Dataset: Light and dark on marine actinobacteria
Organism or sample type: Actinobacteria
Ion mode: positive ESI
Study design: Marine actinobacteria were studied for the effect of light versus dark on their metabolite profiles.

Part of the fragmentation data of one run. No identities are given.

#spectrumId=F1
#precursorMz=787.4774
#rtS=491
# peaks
391.2203:1%
405.2324:12%
406.2365:3%
419.2512:1%
589.3427:5%
590.3488:1%
603.3647:4%
604.3616:1%
787.4750:100%

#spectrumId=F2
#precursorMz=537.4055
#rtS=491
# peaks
282.2890:3%
537.4030:100%

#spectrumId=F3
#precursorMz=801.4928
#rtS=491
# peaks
221.1173:2%
405.2351:18%
406.2355:4%
419.2495:22%
420.2518:5%
603.3645:20%
604.3665:7%
605.3679:1%
617.3774:5%
618.3797:2%
801.4808:100%

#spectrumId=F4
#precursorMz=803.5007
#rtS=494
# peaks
221.1188:4%
405.2361:26%
406.2360:6%
419.2509:26%
420.2513:7%
603.3646:27%
604.3665:9%
617.3789:6%
801.4720:100%
803.4994:69%

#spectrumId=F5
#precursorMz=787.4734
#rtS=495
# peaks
405.2341:13%
406.2412:3%
407.2391:2%
589.3476:4%
590.3415:2%
603.3610:4%
787.4755:100%

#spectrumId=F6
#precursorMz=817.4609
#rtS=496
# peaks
419.2437:4%
421.2037:2%
435.2216:2%
617.3719:2%
619.3369:5%
620.3331:2%
633.3590:2%
813.4868:6%
814.4922:6%
815.5016:13%
817.4647:100%

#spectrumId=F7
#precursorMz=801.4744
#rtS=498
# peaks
221.1191:2%
405.2354:15%
406.2358:4%
419.2505:17%
420.2525:4%
603.3653:19%
604.3675:6%
605.3693:1%
617.3798:4%
618.3807:2%
801.4800:100%

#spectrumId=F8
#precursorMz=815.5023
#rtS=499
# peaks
150.1267:3%
221.1190:1%
419.2473:13%
420.2536:3%
617.3795:10%
618.3821:3%
619.3580:1%
813.4868:6%
815.5062:100%

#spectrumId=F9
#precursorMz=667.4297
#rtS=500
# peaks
405.2418:13%
469.3048:24%
470.3051:8%
483.3154:7%
484.3287:5%
665.4584:4%
667.4319:100%

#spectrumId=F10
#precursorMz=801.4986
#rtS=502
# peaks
221.1193:1%
405.2359:5%
406.2368:1%
419.2506:6%
420.2531:1%
603.3647:6%
604.3678:2%
617.3789:1%
801.4985:100%

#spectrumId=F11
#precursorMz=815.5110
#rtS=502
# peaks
221.1190:1%
419.2507:19%
420.2523:5%
617.3804:12%
618.3825:5%
619.3856:1%
815.5142:100%

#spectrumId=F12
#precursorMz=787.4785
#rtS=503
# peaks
199.1364:4%
405.2354:15%
406.2380:3%
419.2490:4%
587.3801:2%
589.3418:5%
603.3627:5%
604.3660:2%
785.4949:22%
787.4775:100%

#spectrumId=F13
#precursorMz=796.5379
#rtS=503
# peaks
163.1049:5%
167.1037:9%
181.1226:92%
182.1246:14%
199.1344:100%
200.1359:11%
379.2574:8%
380.2653:5%
383.2537:16%
384.2571:5%
397.2702:18%
398.2742:6%
399.2757:4%
405.2358:27%
419.2510:23%
603.3635:22%
604.3533:4%
617.3758:4%
796.5439:10%

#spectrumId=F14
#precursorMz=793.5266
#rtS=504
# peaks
181.1219:69%
182.1263:6%
199.1351:100%
200.1372:19%
379.2560:7%
383.2589:10%
397.2690:21%
398.2693:5%

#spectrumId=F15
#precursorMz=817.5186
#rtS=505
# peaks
221.1196:6%
419.2534:47%
420.2527:15%
617.3814:33%
618.3834:16%
815.4907:100%
817.5189:65%

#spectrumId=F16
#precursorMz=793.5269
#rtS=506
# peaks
163.1121:4%
181.1220:80%
182.1229:10%
199.1349:100%
200.1384:14%
379.2576:8%
380.2556:4%
383.2546:7%
397.2673:25%
398.2710:7%

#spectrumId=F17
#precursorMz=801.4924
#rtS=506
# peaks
199.1306:1%
221.1178:1%
405.2327:8%
406.2372:2%
419.2482:6%
420.2513:2%
603.3597:8%
604.3634:2%
605.3705:1%
617.3737:1%
618.3759:1%
801.4913:100%

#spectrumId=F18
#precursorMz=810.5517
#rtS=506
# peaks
181.1223:28%
199.1355:40%
200.1377:5%
221.1176:6%
397.2669:34%
398.2694:7%
419.2494:100%
420.2514:7%
617.3787:67%
618.3817:8%
810.5515:15%

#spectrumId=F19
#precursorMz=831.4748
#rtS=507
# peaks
435.2215:4%
633.3499:7%
634.3528:3%
827.5121:2%
828.5075:4%
829.5062:1%
831.4778:100%

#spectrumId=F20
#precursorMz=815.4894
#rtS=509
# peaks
199.1355:1%
221.1185:3%
405.2336:1%
419.2509:33%
420.2523:9%
617.3805:24%
618.3815:10%
619.3828:2%
815.4945:100%

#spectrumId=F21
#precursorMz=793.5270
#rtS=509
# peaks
163.1130:5%
181.1222:59%
182.1256:9%
185.1211:6%
199.1342:100%
200.1362:11%
379.2578:8%
383.2546:11%
397.2660:19%
398.2767:6%

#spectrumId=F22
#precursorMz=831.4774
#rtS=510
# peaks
419.2522:5%
433.2642:9%
631.4048:4%
633.3512:8%
634.3510:5%
828.5087:4%
829.5220:79%
831.4811:100%

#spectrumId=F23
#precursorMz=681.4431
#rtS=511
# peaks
221.1203:8%
419.2505:8%
420.2457:4%
483.3183:42%
484.3212:12%
681.4479:100%

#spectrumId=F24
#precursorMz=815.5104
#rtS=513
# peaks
181.1210:1%
199.1340:1%
221.1176:1%
419.2501:13%
420.2515:3%
617.3793:9%
618.3809:3%
619.3836:1%
815.5118:100%

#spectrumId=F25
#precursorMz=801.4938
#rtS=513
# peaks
199.1352:1%
221.1159:1%
403.2518:1%
405.2336:7%
406.2356:2%
419.2481:6%
420.2540:2%
601.3839:1%
603.3640:6%
604.3639:2%
605.3641:1%
617.3785:2%
799.5105:8%
801.4936:100%

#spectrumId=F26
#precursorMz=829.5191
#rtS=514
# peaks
199.1341:1%
397.2666:1%
419.2498:6%
420.2526:1%
433.2659:6%
434.2677:1%
617.3788:2%
618.3820:1%
631.3950:5%
632.3968:2%
829.5263:100%

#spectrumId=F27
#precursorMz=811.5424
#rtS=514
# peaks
181.1222:38%
182.1247:6%
199.1343:66%
200.1369:7%
221.1172:6%
397.2667:44%
398.2739:9%
419.2485:100%
420.2535:8%
617.3784:69%
618.3823:13%
811.5532:7%

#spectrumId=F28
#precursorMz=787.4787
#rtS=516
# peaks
405.2342:15%
589.3425:7%
603.3660:4%
787.4751:100%

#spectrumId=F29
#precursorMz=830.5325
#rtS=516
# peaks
221.1184:2%
235.1337:1%
419.2487:17%
420.2504:3%
433.2658:15%
434.2657:3%
617.3770:7%
618.3809:2%
631.3947:15%
632.3954:4%
633.3980:1%
830.5316:100%

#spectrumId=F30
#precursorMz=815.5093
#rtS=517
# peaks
181.1222:1%
199.1343:1%
221.1179:1%
419.2502:10%
420.2519:2%
617.3784:7%
618.3820:2%
815.5100:100%

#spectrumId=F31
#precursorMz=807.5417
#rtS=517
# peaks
181.1220:61%
195.1402:18%
196.1442:4%
199.1348:100%
200.1363:12%
213.1515:25%
214.1547:5%
379.2550:4%
397.2678:31%
398.2704:6%
405.2372:4%
411.2818:5%
595.3979:5%
604.3660:5%
802.4908:12%
803.4971:31%
804.4970:17%
805.5114:4%

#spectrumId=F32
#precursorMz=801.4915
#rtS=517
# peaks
199.1338:1%
221.1149:1%
405.2350:7%
406.2351:1%
419.2500:6%
420.2508:1%
603.3647:7%
604.3664:3%
605.3671:1%
617.3763:1%
618.3868:1%
799.5074:2%
801.4927:100%

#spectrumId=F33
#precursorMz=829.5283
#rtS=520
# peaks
181.1221:1%
199.1348:1%
221.1171:1%
397.2662:1%
419.2498:5%
420.2522:1%
433.2647:5%
434.2678:1%
617.3787:2%
618.3800:1%
631.3964:5%
632.3984:2%
829.5271:100%

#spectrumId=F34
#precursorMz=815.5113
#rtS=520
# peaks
181.1216:1%
199.1345:1%
221.1183:1%
397.2678:1%
419.2485:12%
420.2522:2%
617.3790:6%
618.3802:2%
813.5280:1%
815.5110:100%

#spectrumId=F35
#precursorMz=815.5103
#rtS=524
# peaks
181.1217:1%
199.1343:2%
221.1192:1%
397.2679:1%
419.2489:11%
420.2522:3%
421.2523:1%
617.3792:8%
618.3805:3%
619.3871:1%
813.5269:1%
815.5098:100%

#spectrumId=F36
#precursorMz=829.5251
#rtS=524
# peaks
181.1224:1%
199.1353:1%
213.1501:1%
221.1183:1%
397.2649:1%
419.2485:7%
420.2526:1%
433.2655:8%
434.2682:2%
617.3781:2%
618.3785:1%
631.3954:5%
632.3939:2%
829.5233:100%

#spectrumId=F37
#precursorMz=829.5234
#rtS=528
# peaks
181.1258:1%
199.1372:2%
213.1521:1%
221.1152:1%
235.1345:1%
397.2676:1%
419.2510:5%
420.2494:2%
421.2544:1%
433.2654:6%
434.2674:1%
553.4009:1%
554.4102:1%
617.3835:2%
618.3862:1%
631.3975:5%
632.3968:3%
827.5541:1%
829.5218:100%

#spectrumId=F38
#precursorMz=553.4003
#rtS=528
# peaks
263.2053:5%
313.1880:100%
314.1913:18%
315.1852:6%
550.6381:35%
551.6416:22%
553.4003:41%

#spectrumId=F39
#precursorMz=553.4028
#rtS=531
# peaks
263.2035:6%
313.1886:100%
314.1918:15%
315.1874:5%
550.6386:30%
551.6412:20%
553.3995:41%

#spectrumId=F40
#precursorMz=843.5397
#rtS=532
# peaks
195.1390:1%
199.1354:1%
213.1514:1%
221.1159:1%
235.1348:1%
397.2643:1%
419.2482:2%
433.2653:9%
434.2701:2%
447.2796:2%
448.2828:1%
617.3772:1%
631.3947:3%
632.3961:2%
645.4105:3%
646.4263:1%
843.5400:100%

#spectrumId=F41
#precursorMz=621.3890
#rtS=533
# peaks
313.1884:93%
314.1920:18%
315.1862:5%
553.4000:100%
554.4026:38%
555.4035:8%

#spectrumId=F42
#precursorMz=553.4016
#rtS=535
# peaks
263.2057:6%
298.3540:8%
313.1880:100%
314.1923:17%
315.1903:5%
550.6399:75%
551.6420:43%
553.3991:40%

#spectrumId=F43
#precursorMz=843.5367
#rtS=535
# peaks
433.2603:10%
434.2665:3%
447.2762:3%
631.3945:6%
645.4055:4%
843.5366:100%

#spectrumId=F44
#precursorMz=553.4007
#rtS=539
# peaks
298.3530:11%
313.1888:40%
314.1907:5%
550.6391:100%
551.6423:64%
553.3995:17%

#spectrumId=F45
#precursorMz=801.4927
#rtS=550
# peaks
405.2347:9%
406.2356:4%
419.2453:9%
603.3644:8%
801.4940:100%

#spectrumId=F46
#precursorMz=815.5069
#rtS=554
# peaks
150.1222:4%
221.1154:3%
419.2459:19%
420.2448:3%
617.3826:10%
618.3770:6%
813.6277:2%
815.5053:100%

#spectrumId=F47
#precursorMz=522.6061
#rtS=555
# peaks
298.3578:7%
520.4988:7%
522.6071:100%

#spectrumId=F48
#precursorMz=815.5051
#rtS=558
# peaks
150.1240:8%
419.2480:13%
420.2482:5%
617.3810:9%
815.5042:100%

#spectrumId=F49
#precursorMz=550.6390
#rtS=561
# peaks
298.3520:7%
299.3573:1%
313.1851:1%
548.6191:1%
550.6376:100%

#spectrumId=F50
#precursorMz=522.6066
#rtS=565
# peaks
270.3245:7%
298.3547:4%
522.6077:100%
